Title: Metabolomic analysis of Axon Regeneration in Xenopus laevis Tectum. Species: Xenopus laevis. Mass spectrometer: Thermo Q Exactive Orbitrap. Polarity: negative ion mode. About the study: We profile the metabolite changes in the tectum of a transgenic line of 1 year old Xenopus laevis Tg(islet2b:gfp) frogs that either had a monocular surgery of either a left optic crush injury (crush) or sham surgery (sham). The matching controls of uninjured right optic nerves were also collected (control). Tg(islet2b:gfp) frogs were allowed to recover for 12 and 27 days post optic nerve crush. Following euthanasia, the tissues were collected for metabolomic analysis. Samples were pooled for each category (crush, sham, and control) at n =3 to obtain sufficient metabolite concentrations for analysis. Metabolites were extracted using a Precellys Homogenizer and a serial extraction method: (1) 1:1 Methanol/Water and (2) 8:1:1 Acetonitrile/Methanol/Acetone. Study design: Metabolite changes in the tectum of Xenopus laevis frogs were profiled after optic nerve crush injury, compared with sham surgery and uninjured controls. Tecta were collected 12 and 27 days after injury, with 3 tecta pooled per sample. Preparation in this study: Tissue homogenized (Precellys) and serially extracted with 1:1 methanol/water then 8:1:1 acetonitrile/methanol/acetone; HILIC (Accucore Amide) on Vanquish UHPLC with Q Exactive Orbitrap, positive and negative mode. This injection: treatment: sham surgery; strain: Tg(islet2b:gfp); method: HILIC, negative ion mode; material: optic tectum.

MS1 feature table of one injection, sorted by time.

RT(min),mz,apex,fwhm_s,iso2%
4.32,158.0815,9.5e4,14,-
4.32,91.0411,8.1e4,10,-
4.32,133.0397,7.2e4,14,-
4.32,125.8720,4.5e4,24,-
4.34,87.7195,1.3e5,32,-
4.34,203.9468,1.1e5,39,-
4.34,181.0808,8.9e4,9,-
4.34,129.0183,7.3e4,22,-
4.36,126.9349,1.5e5,34,-
4.36,159.0655,9.9e4,21,-
4.36,196.0723,9.4e4,27,-
4.37,192.9284,1.4e5,31,-
4.37,87.7221,1.2e5,8,-
4.37,87.7238,8.5e4,8,-
4.37,164.9266,5.8e4,18,-
4.39,187.0970,1.2e5,43,-
4.39,115.0390,1.2e5,31,-
4.39,128.0343,1.1e5,40,-
4.41,179.9022,1.4e5,13,-
4.41,182.8961,1.3e5,29,-
4.41,71.0126,1.2e5,38,-
4.41,569.2722,9.0e4,16,-
4.41,256.8221,5.8e4,35,-
4.43,209.0565,1.8e5,20,-
4.43,94.0101,1.7e5,31,-
4.43,121.0284,1.7e5,9,-
4.43,311.9752,8.9e4,10,-
4.43,161.0713,8.4e4,19,-
4.44,98.0235,1.3e5,36,-
4.44,176.8363,1.2e5,13,-
4.44,119.0339,1.1e5,49,-
4.44,166.0615,6.8e4,17,-
4.46,211.8305,1.5e5,5,-
4.46,130.0136,1.2e5,42,-
4.46,240.1089,8.2e4,6,-
4.46,219.0903,7.7e4,9,-
4.46,223.7981,5.2e4,6,-
4.48,92.9736,1.5e5,50,-
4.48,90.9805,1.4e5,6,-
4.48,136.9088,9.6e4,27,-
4.50,287.0846,2.0e5,16,-
4.50,165.0005,1.1e5,19,-
4.50,499.7236,9.0e4,8,-
4.50,125.0234,8.9e4,35,-
4.50,126.8799,7.2e4,9,-
4.50,208.8368,7.2e4,9,-
4.51,99.0075,1.2e5,35,-
4.51,148.0065,8.1e4,16,-
4.53,68.9944,1.2e5,15,-
4.53,293.1762,8.0e4,20,-
4.53,178.8334,7.5e4,25,-
4.53,311.9751,7.2e4,9,-
4.55,202.8021,1.3e5,21,-
4.55,91.4906,9.0e4,37,-
4.55,87.7227,8.0e4,9,-
4.55,102.0185,6.6e4,15,-
4.56,94.9894,9.6e4,18,-
4.58,90.5180,1.0e5,13,-
4.58,164.9266,5.1e4,12,-
4.58,72.9918,4.0e4,13,-
4.60,258.8191,7.4e4,35,-
4.62,107.9927,1.9e5,27,-
4.62,181.0808,7.4e4,14,-
4.62,158.0815,6.8e4,12,-
4.62,138.9794,6.1e4,21,-
4.62,146.0450,5.9e4,10,-
4.65,134.0463,9.3e4,13,-
4.65,116.9274,9.0e4,17,-
4.65,133.0398,6.7e4,12,-
4.65,128.9320,6.6e4,21,-
4.65,297.9592,5.8e4,4,-
4.65,144.0293,4.5e4,6,-
4.67,160.0222,5.4e4,12,-
4.67,634.7997,4.1e4,6,-
4.69,91.8757,6.5e4,12,-
4.72,160.9535,6.9e4,10,-
4.74,155.8733,1.3e5,13,-
4.77,91.0209,1.1e5,9,-
4.77,114.9888,3.7e4,13,-
4.79,501.7208,1.9e5,8,-
4.79,157.8623,1.7e5,7,-
4.79,125.8981,1.6e5,10,-
4.79,231.9316,1.1e5,8,-
4.79,105.9593,8.8e4,27,-
4.79,135.9701,8.1e4,16,-
4.79,258.8191,7.7e4,5,-
4.79,467.7157,7.3e4,17,-
4.79,223.7982,6.8e4,14,-
4.79,421.2270,5.6e4,15,-
4.79,252.1089,5.1e4,14,-
4.79,181.8994,4.9e4,16,-
4.79,254.1248,4.8e4,17,-
4.79,245.9473,4.5e4,14,-
4.79,238.0931,4.5e4,7,-
4.79,173.0816,3.5e4,15,-
4.81,215.8682,1.7e5,7,-
4.81,249.9419,1.2e5,13,-
4.81,126.9793,3.9e4,10,-
4.83,125.8992,1.3e5,12,-
4.83,471.7102,8.0e4,9,-
4.83,445.6757,7.2e4,15,-
4.83,174.8642,5.3e4,12,-
4.83,383.1577,4.8e4,4,-
4.83,125.8720,4.7e4,12,-
4.83,225.8972,4.4e4,8,-
4.83,169.8733,4.1e4,10,-
4.84,497.7266,2.0e5,7,-
4.84,499.7238,1.6e5,6,-
4.84,443.6788,1.6e5,10,-
4.84,258.0468,1.6e5,12,-
4.84,222.0802,1.5e5,7,-
4.84,236.0960,1.4e5,7,-
4.84,211.8306,1.4e5,6,-
4.84,217.8653,1.4e5,10,-
4.84,250.1118,1.4e5,7,-
4.84,413.6505,1.3e5,6,-
4.84,411.6534,1.3e5,12,-
4.84,265.8513,1.2e5,6,-
4.84,156.0559,1.2e5,19,-
4.84,437.6877,1.0e5,9,-
4.84,469.7129,1.0e5,8,-
4.84,159.8593,1.0e5,7,-
4.84,181.8368,1.0e5,9,-
4.84,495.7299,1.0e5,9,-
4.84,415.6476,9.6e4,9,-
4.84,126.8800,9.5e4,10,-
4.84,148.0065,9.4e4,9,-
4.84,165.8433,9.2e4,8,-
4.84,299.8664,8.7e4,10,-
4.84,267.8482,8.6e4,9,-
4.84,253.8269,6.5e4,26,-
4.84,184.8860,5.1e4,5,-
4.84,157.8713,4.6e4,10,-
4.84,261.8130,4.0e4,8,-
4.86,381.1606,1.9e5,6,-
4.86,87.7180,6.4e4,6,-
4.86,194.9882,5.0e4,7,-
4.86,91.4907,4.4e4,5,-
4.88,115.0390,4.9e4,6,-
4.93,172.0913,8.6e4,6,-
4.93,293.1765,4.2e4,9,-
4.93,131.0704,2.1e4,8,-
4.95,197.8130,1.1e5,7,-
5.00,162.8424,5.6e4,9,-
5.00,162.8331,2.7e4,10,-
5.00,151.0254,1.4e4,7,-
5.02,160.8380,9.6e4,6,-
5.02,172.0832,6.9e4,6,-
5.02,176.0424,2.9e4,9,-
5.02,195.8023,2.3e4,9,-
5.05,381.1610,1.8e5,4,-
5.05,439.6849,1.8e5,10,-
5.05,182.8964,1.8e5,4,-
5.05,236.0963,1.7e5,4,-
5.05,148.0067,1.7e5,4,-
5.05,222.0805,1.7e5,4,-
5.05,413.6508,1.7e5,5,-
5.05,215.8686,1.6e5,5,-
5.05,128.8773,1.6e5,4,-
5.05,411.6540,1.5e5,6,-
5.05,174.8646,1.4e5,5,-
5.05,156.0562,1.4e5,7,-
5.05,499.7241,1.3e5,4,-
5.05,211.8310,1.3e5,6,-
5.05,135.9703,1.2e5,6,-
5.05,217.8657,1.2e5,6,-
5.05,102.9557,1.2e5,10,-
5.05,125.8722,1.0e5,6,-
5.05,252.1093,9.7e4,6,-
5.05,879.1744,9.0e4,4,-
5.05,159.8595,8.9e4,5,-
5.05,157.8720,8.8e4,5,-
5.05,228.9941,8.1e4,6,-
5.05,127.8692,7.7e4,12,-
5.05,162.8345,7.6e4,4,-
5.05,105.9595,7.1e4,10,-
5.05,92.9270,7.1e4,4,-
5.05,238.8586,7.0e4,8,-
5.05,165.8435,7.0e4,6,-
5.05,127.8965,6.9e4,7,-
5.05,184.8863,6.7e4,6,-
5.05,180.9728,6.7e4,5,-
5.05,168.8751,6.7e4,5,-
5.05,209.0618,6.4e4,8,-
5.05,253.8272,6.3e4,8,-
5.05,138.0189,6.3e4,7,-
5.05,299.8668,5.9e4,6,-
5.05,240.8557,5.5e4,8,-
5.05,94.9240,5.2e4,5,-
5.05,238.0933,5.0e4,4,-
5.05,224.0775,5.0e4,8,-
5.05,248.8875,5.0e4,5,-
5.05,258.9163,4.9e4,6,-
5.05,71.0127,4.7e4,5,-
5.05,409.6568,4.7e4,7,-
5.05,420.6034,4.6e4,9,-
5.05,87.7142,4.2e4,9,-
5.05,258.8193,4.0e4,10,-
5.05,328.1286,3.9e4,7,-
5.05,110.9991,3.7e4,13,-
5.05,300.0973,3.6e4,9,-
5.05,789.4488,3.6e4,8,-
5.05,194.9150,3.5e4,12,-
5.05,144.9767,3.2e4,8,-
5.05,91.8757,3.2e4,8,-
5.05,244.0961,3.1e4,7,-
5.05,161.0714,2.6e4,12,-
5.05,225.8974,2.4e4,6,-
5.05,298.0970,2.0e4,13,-
5.05,314.1131,1.9e4,7,-
5.14,193.8152,1.3e5,4,-
5.16,200.1189,1.3e5,4,-
5.16,130.9566,3.7e4,5,-
5.16,90.9856,2.3e4,9,-
5.18,386.0753,2.4e4,5,-
5.19,84.9501,2.0e5,4,-
5.19,125.8994,1.8e5,6,-
5.19,172.0914,1.8e5,9,-
5.19,184.8862,1.7e5,4,-
5.19,250.1120,1.6e5,6,32
5.19,235.0838,1.5e5,4,-
5.19,222.0804,1.2e5,4,34
5.19,236.0962,1.2e5,6,-
5.19,168.8750,1.2e5,4,-
5.19,186.8832,1.1e5,4,-
5.19,232.1093,1.1e5,7,-
5.19,206.0127,1.0e5,7,-
5.19,212.9791,1.0e5,7,-
5.19,171.8706,9.3e4,6,-
5.19,135.9702,9.3e4,3,-
5.19,258.0470,7.1e4,7,-
5.19,169.8735,6.9e4,6,-
5.19,391.1900,6.2e4,8,-
5.19,219.0908,5.3e4,7,-
5.19,209.0617,4.5e4,6,-
5.19,238.8585,4.0e4,5,-
5.19,107.9928,3.9e4,7,-
5.19,305.9639,3.5e4,7,-
5.19,165.0006,3.3e4,10,-
5.19,223.7986,3.3e4,7,-
5.19,789.4559,3.1e4,5,-
5.19,94.9894,2.8e4,8,-
5.19,248.8874,2.6e4,8,-
5.19,307.9613,2.5e4,6,-
5.19,125.8721,2.5e4,5,-
5.19,176.8169,1.8e4,6,-
5.19,124.8848,1.4e4,7,-
5.19,227.8946,1.2e4,6,-
5.19,224.8035,1.2e4,4,-
5.21,102.9558,1.3e5,4,-
5.21,182.0222,1.0e5,6,-
5.21,221.8006,6.8e4,5,-
5.21,238.0933,5.2e4,6,-
5.21,421.2275,3.8e4,7,-
5.21,181.8995,3.4e4,7,-
5.21,184.0193,3.4e4,6,-
5.21,172.0813,3.1e4,6,-
5.21,138.0189,3.0e4,6,-
5.21,71.0127,2.9e4,8,-
5.21,159.8689,2.9e4,8,-
5.21,144.9767,2.8e4,5,-
5.21,173.8677,2.7e4,8,-
5.21,98.0237,2.6e4,6,-
5.21,299.9738,2.5e4,6,-
5.21,100.0030,2.4e4,5,-
5.21,94.9240,2.3e4,6,-
5.21,130.8742,2.3e4,7,-
5.21,261.9806,1.9e4,5,-
5.21,423.2079,1.8e4,8,-
5.21,178.8150,1.6e4,12,-
5.21,176.0559,1.5e4,12,-
5.21,176.8888,1.5e4,8,-
5.21,144.9228,1.3e4,8,-
5.25,189.9312,2.0e5,6,-
5.25,244.0961,1.9e5,5,-
5.25,204.9439,1.6e5,7,-
5.25,135.0750,1.6e5,6,-
5.25,125.8983,1.5e5,6,-
5.25,215.0328,1.5e5,4,-
5.25,192.0511,1.3e5,4,-
5.25,202.8919,1.3e5,6,-
5.25,179.0557,1.3e5,4,-
5.25,157.8720,1.3e5,6,-
5.25,135.9703,1.2e5,5,-
5.25,113.9880,1.2e5,6,-
5.25,274.8906,1.1e5,5,-
5.25,179.9024,1.1e5,6,-
5.25,196.9467,1.0e5,6,-
5.25,156.0561,1.0e5,5,-
5.25,178.9768,1.0e5,4,-
5.25,194.1031,1.0e5,9,-
5.25,114.0165,1.0e5,5,-
5.25,162.9818,9.9e4,6,-
5.25,127.8965,9.8e4,6,-
5.25,246.1251,9.4e4,7,-
5.25,103.0139,9.4e4,6,-
5.25,201.1225,9.3e4,6,-
5.25,260.1409,9.0e4,7,-
5.25,194.9151,9.0e4,6,-
5.25,120.9280,8.9e4,4,-
5.25,172.0924,8.9e4,8,-
5.25,286.8543,8.2e4,5,-
5.25,116.9276,8.0e4,5,-
5.25,264.8616,7.6e4,6,-
5.25,264.1359,7.3e4,8,-
5.25,138.9061,7.3e4,7,-
5.25,296.8828,7.2e4,5,-
5.25,249.9422,7.1e4,6,-
5.25,276.0182,6.9e4,4,-
5.25,274.0067,6.9e4,4,-
5.25,244.9856,6.8e4,10,-
5.25,140.9854,6.7e4,6,-
5.25,192.8631,6.3e4,5,-
5.25,126.9350,5.9e4,7,-
5.25,228.9942,5.9e4,7,-
5.25,178.9038,5.6e4,7,-
5.25,172.0801,5.6e4,6,-
5.25,186.9179,5.6e4,7,-
5.25,129.0549,5.4e4,6,-
5.25,144.9911,5.4e4,6,-
5.25,157.8705,5.3e4,8,-
5.25,121.0286,5.2e4,7,-
5.25,256.0598,5.2e4,6,-
5.25,68.9945,5.1e4,8,-
5.25,265.9894,4.9e4,4,-
5.25,246.0931,4.9e4,6,-
5.25,280.9090,4.8e4,7,-
5.25,204.8890,4.7e4,5,-
5.25,293.1765,4.6e4,7,-
5.25,196.9121,4.6e4,8,-
5.25,184.0742,4.6e4,7,-
5.25,287.1521,4.5e4,5,-
5.25,258.9163,4.4e4,9,-
5.25,104.9529,4.4e4,7,-
5.25,217.0298,4.1e4,4,-
5.25,164.1018,4.1e4,6,-
5.25,142.9745,4.0e4,5,-
5.25,270.8802,4.0e4,7,-
5.25,358.8520,3.9e4,5,-
5.25,128.9321,3.9e4,7,-
5.25,112.8951,3.9e4,7,-
5.25,133.0399,3.9e4,9,-
5.25,106.0216,3.9e4,9,-
5.25,194.9883,3.6e4,8,-
5.25,172.0274,3.6e4,8,-
5.25,142.9811,3.6e4,6,-
5.25,245.9478,3.5e4,6,-
5.25,328.1285,3.4e4,7,-
5.25,151.0255,3.4e4,8,-
5.25,136.1067,3.4e4,5,-
5.25,112.9824,3.3e4,9,-
5.25,191.9287,3.3e4,9,-
5.25,220.1002,3.2e4,10,-
5.25,225.7959,3.0e4,12,-
5.25,114.9889,2.9e4,4,-
5.25,310.0029,2.9e4,7,-
5.25,325.1850,2.8e4,9,-
5.25,248.9609,2.7e4,9,-
5.25,278.8227,2.7e4,6,-
5.25,334.0764,2.7e4,7,-
5.25,142.8959,2.6e4,5,-
5.25,263.8647,2.5e4,7,-
5.25,182.9882,2.5e4,12,-
5.25,122.9250,2.5e4,6,-
5.25,344.9795,2.5e4,10,-
5.25,254.8327,2.4e4,10,-
5.25,193.9264,2.4e4,4,-
5.25,264.9349,2.2e4,7,-
5.25,327.0360,2.2e4,9,-
5.25,336.0785,2.2e4,9,-
5.25,322.1126,2.1e4,5,-
5.25,294.9827,2.0e4,6,-
5.25,203.9470,1.9e4,12,-
5.25,288.9062,1.9e4,8,-
5.25,260.0394,1.9e4,7,-
5.25,161.0715,1.9e4,12,-
5.25,348.8231,1.8e4,6,-
5.25,789.4054,1.7e4,5,-
5.25,789.4215,1.7e4,9,-
5.25,265.1485,1.7e4,9,-
5.25,150.9247,1.5e4,5,-
5.25,293.0075,1.3e4,5,-
5.25,117.0547,1.3e4,8,-
5.25,993.5400,1.1e4,8,-
5.26,87.7122,9.0e3,4,-
5.35,200.1191,1.8e5,6,-
5.35,105.0182,1.5e5,4,-
5.35,192.0510,3.1e4,5,-
5.35,114.0164,3.0e4,5,-
5.35,135.9701,2.8e4,6,-
5.35,156.0557,2.7e4,5,-
5.35,194.1031,2.2e4,5,-
5.35,120.9279,1.9e4,5,-
5.35,116.9275,1.3e4,5,-
5.35,127.0003,1.1e4,5,-
5.35,297.9594,1.1e4,8,-
5.35,219.0905,1.1e4,5,-
5.35,214.9190,9.4e3,8,-
5.35,87.7145,9.1e3,6,-
5.35,143.0342,7.1e3,4,-
